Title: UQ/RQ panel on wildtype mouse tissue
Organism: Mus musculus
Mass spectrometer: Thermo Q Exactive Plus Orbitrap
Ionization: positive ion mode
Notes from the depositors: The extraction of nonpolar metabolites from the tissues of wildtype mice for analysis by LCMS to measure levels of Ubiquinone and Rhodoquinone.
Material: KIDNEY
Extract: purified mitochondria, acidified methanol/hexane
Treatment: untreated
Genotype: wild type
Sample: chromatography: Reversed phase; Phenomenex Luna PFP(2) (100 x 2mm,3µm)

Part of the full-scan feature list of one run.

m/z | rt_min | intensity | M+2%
792.589 | 3.95 | 5.8e6 | -
786.601 | 3.95 | 5.3e6 | -
832.582 | 3.95 | 3.6e6 | -
788.617 | 3.95 | 3.1e6 | -
758.569 | 3.95 | 2.2e6 | -
762.606 | 3.95 | 1.9e6 | -
746.605 | 3.95 | 1.6e6 | 18
820.619 | 3.95 | 1.4e6 | 25
818.602 | 3.95 | 1.1e6 | -
720.590 | 3.95 | 8.4e5 | 9
804.554 | 3.95 | 7.4e5 | -
856.582 | 3.95 | 7.0e5 | 24
816.584 | 3.95 | 6.7e5 | -
780.560 | 3.95 | 6.0e5 | -
926.757 | 3.95 | 4.6e5 | -
766.557 | 3.95 | 4.2e5 | -
817.575 | 3.95 | 4.0e5 | -
772.589 | 3.95 | 3.9e5 | -
706.537 | 3.95 | 2.5e5 | -
854.566 | 3.95 | 2.2e5 | -
872.712 | 3.95 | 2.0e5 | -
924.744 | 3.95 | 2.0e5 | -
842.596 | 3.95 | 1.3e5 | -
813.679 | 3.96 | 1.7e6 | -
778.573 | 3.96 | 9.8e5 | -
837.596 | 3.96 | 5.4e5 | -
732.553 | 3.96 | 4.3e5 | -
801.690 | 3.96 | 3.0e5 | -
860.615 | 3.96 | 2.0e5 | -
774.606 | 3.96 | 2.0e5 | -
862.636 | 3.96 | 1.5e5 | -
886.742 | 3.96 | 1.3e5 | -
815.701 | 3.98 | 1.5e6 | 10
754.566 | 3.98 | 4.1e5 | -
898.729 | 3.98 | 3.3e5 | -
824.620 | 3.98 | 1.3e5 | -
762.496 | 4.00 | 5.5e5 | -
728.560 | 4.00 | 5.0e5 | -
704.564 | 4.00 | 1.3e5 | -
764.530 | 4.01 | 2.2e5 | -
836.618 | 4.04 | 1.7e6 | -
900.739 | 4.04 | 1.5e6 | 19
874.726 | 4.04 | 3.7e5 | 14
927.757 | 4.04 | 3.1e5 | -
899.736 | 4.04 | 1.9e5 | -
730.572 | 4.04 | 1.9e5 | -
839.645 | 4.04 | 1.3e5 | -
950.761 | 4.05 | 1.5e5 | -
738.505 | 4.06 | 7.7e5 | 25
678.480 | 4.09 | 1.6e5 | -
628.195 | 4.10 | 8.6e5 | 46
788.518 | 4.11 | 7.2e5 | -
634.453 | 4.11 | 1.7e5 | -
620.436 | 4.12 | 1.9e5 | -
648.388 | 4.14 | 2.5e5 | -
628.498 | 4.14 | 1.9e5 | -
716.551 | 4.14 | 1.4e5 | -
672.522 | 4.15 | 1.7e5 | -
708.488 | 4.18 | 1.7e5 | -
642.509 | 4.18 | 1.5e5 | -
766.532 | 4.18 | 1.3e5 | -
722.514 | 4.18 | 1.3e5 | -
686.536 | 4.18 | 1.3e5 | -
970.720 | 4.19 | 1.3e5 | -
934.565 | 4.23 | 2.2e5 | -
632.987 | 4.23 | 1.8e5 | -
603.458 | 4.23 | 1.7e5 | -
856.520 | 4.23 | 1.5e5 | -
702.215 | 4.25 | 1.2e6 | 53
632.395 | 4.25 | 6.9e5 | -
615.369 | 4.25 | 5.4e5 | -
607.391 | 4.25 | 3.8e5 | -
962.632 | 4.27 | 2.4e5 | -
661.507 | 4.30 | 2.9e5 | -
603.967 | 4.30 | 1.3e5 | -
656.512 | 4.30 | 1.3e5 | -
632.485 | 4.31 | 2.4e5 | -
682.456 | 4.33 | 3.9e5 | -
748.568 | 4.33 | 3.1e5 | -
662.008 | 4.33 | 2.1e5 | -
710.483 | 4.33 | 1.9e5 | -
690.527 | 4.34 | 3.2e5 | -
719.548 | 4.34 | 3.1e5 | -
647.421 | 4.34 | 2.7e5 | -
740.498 | 4.35 | 1.7e5 | -
695.445 | 4.36 | 5.1e5 | -
777.588 | 4.36 | 2.7e5 | -
749.573 | 4.36 | 1.7e5 | -
679.450 | 4.37 | 4.2e6 | -
776.234 | 4.37 | 9.7e5 | 62
697.477 | 4.37 | 9.3e5 | -
724.506 | 4.37 | 7.1e5 | -
994.718 | 4.37 | 2.0e5 | -
807.112 | 4.37 | 1.8e5 | 19
752.524 | 4.37 | 1.8e5 | -
753.543 | 4.39 | 2.0e5 | -
835.615 | 4.40 | 2.2e5 | -
836.131 | 4.40 | 1.3e5 | -
773.445 | 4.43 | 1.4e5 | -
710.458 | 4.45 | 2.1e5 | -
711.446 | 4.45 | 1.4e5 | -
647.424 | 4.46 | 2.5e6 | -
726.481 | 4.46 | 3.0e5 | -
623.383 | 4.46 | 1.8e5 | -
649.405 | 4.47 | 1.3e6 | 10
694.461 | 4.47 | 3.2e5 | 18
741.552 | 4.47 | 1.6e5 | -
666.426 | 4.50 | 2.5e5 | -
850.253 | 4.51 | 3.4e5 | 77
624.586 | 4.51 | 1.5e5 | -
680.610 | 4.51 | 1.3e5 | -
802.604 | 4.51 | 1.3e5 | -
723.554 | 4.52 | 7.0e5 | -
888.637 | 4.52 | 3.9e5 | 28
672.540 | 4.52 | 2.8e5 | -
995.716 | 4.52 | 1.5e5 | -
798.647 | 4.52 | 1.4e5 | -
868.697 | 4.52 | 1.3e5 | -
790.558 | 4.53 | 3.5e5 | -
685.393 | 4.53 | 3.0e5 | -
766.541 | 4.53 | 2.5e5 | -
996.734 | 4.53 | 2.5e5 | -
766.657 | 4.53 | 2.4e5 | -
701.575 | 4.53 | 2.3e5 | -
785.677 | 4.53 | 2.1e5 | -
732.547 | 4.53 | 2.0e5 | -
860.605 | 4.53 | 1.6e5 | -
950.769 | 4.53 | 1.5e5 | -
800.656 | 4.53 | 1.5e5 | -
804.600 | 4.53 | 1.5e5 | -
869.694 | 4.53 | 1.4e5 | -
861.620 | 4.53 | 1.3e5 | 59
806.568 | 4.54 | 9.9e6 | 23
782.570 | 4.54 | 4.4e6 | 18
641.514 | 4.54 | 4.3e6 | 14
734.570 | 4.54 | 3.9e6 | 13
810.596 | 4.54 | 3.8e6 | -
834.594 | 4.54 | 3.5e6 | 30
663.498 | 4.54 | 3.0e6 | -
760.586 | 4.54 | 3.0e6 | -
833.679 | 4.54 | 1.9e6 | -
786.599 | 4.54 | 1.9e6 | -
617.515 | 4.54 | 1.8e6 | -
768.554 | 4.54 | 1.5e6 | -
900.743 | 4.54 | 1.3e6 | -
738.504 | 4.54 | 1.1e6 | 38
788.618 | 4.54 | 9.7e5 | -
623.503 | 4.54 | 8.6e5 | -
788.513 | 4.54 | 8.4e5 | -
762.603 | 4.54 | 8.2e5 | -
752.557 | 4.54 | 8.1e5 | -
667.529 | 4.54 | 7.5e5 | 18
758.571 | 4.54 | 7.1e5 | -
764.515 | 4.54 | 6.6e5 | -
630.623 | 4.54 | 6.4e5 | -
744.563 | 4.54 | 6.4e5 | -
974.750 | 4.54 | 6.3e5 | -
691.517 | 4.54 | 5.9e5 | -
820.617 | 4.54 | 5.8e5 | 39
746.606 | 4.54 | 5.7e5 | -
689.508 | 4.54 | 5.5e5 | -
776.555 | 4.54 | 4.9e5 | -
818.601 | 4.54 | 4.5e5 | -
926.761 | 4.54 | 4.3e5 | 21
778.568 | 4.54 | 4.2e5 | -
972.738 | 4.54 | 4.0e5 | -
815.704 | 4.54 | 4.0e5 | -
665.507 | 4.54 | 3.9e5 | -
679.467 | 4.54 | 3.7e5 | -
728.562 | 4.54 | 3.7e5 | 50
814.681 | 4.54 | 3.6e5 | -
608.523 | 4.54 | 3.4e5 | -
625.514 | 4.54 | 3.3e5 | -
846.706 | 4.54 | 3.1e5 | -
754.566 | 4.54 | 3.1e5 | 44
781.575 | 4.54 | 3.1e5 | -
603.536 | 4.54 | 3.0e5 | -
720.592 | 4.54 | 2.8e5 | -
898.736 | 4.54 | 2.7e5 | -
613.485 | 4.54 | 2.4e5 | -
848.632 | 4.54 | 2.2e5 | 47
601.521 | 4.54 | 2.2e5 | -
796.562 | 4.54 | 2.1e5 | -
632.632 | 4.54 | 1.9e5 | -
702.548 | 4.54 | 1.8e5 | -
780.559 | 4.54 | 1.8e5 | -
956.729 | 4.54 | 1.8e5 | -
749.516 | 4.54 | 1.6e5 | -
615.584 | 4.54 | 1.6e5 | -
817.606 | 4.54 | 1.6e5 | -
717.424 | 4.54 | 1.6e5 | -
706.525 | 4.54 | 1.6e5 | -
957.744 | 4.54 | 1.4e5 | -
750.519 | 4.54 | 1.4e5 | -
669.660 | 4.54 | 1.3e5 | -
658.541 | 4.55 | 5.8e6 | 14
634.541 | 4.55 | 1.3e6 | -
792.583 | 4.55 | 1.2e6 | -
684.555 | 4.55 | 1.2e6 | -
639.496 | 4.55 | 5.6e5 | -
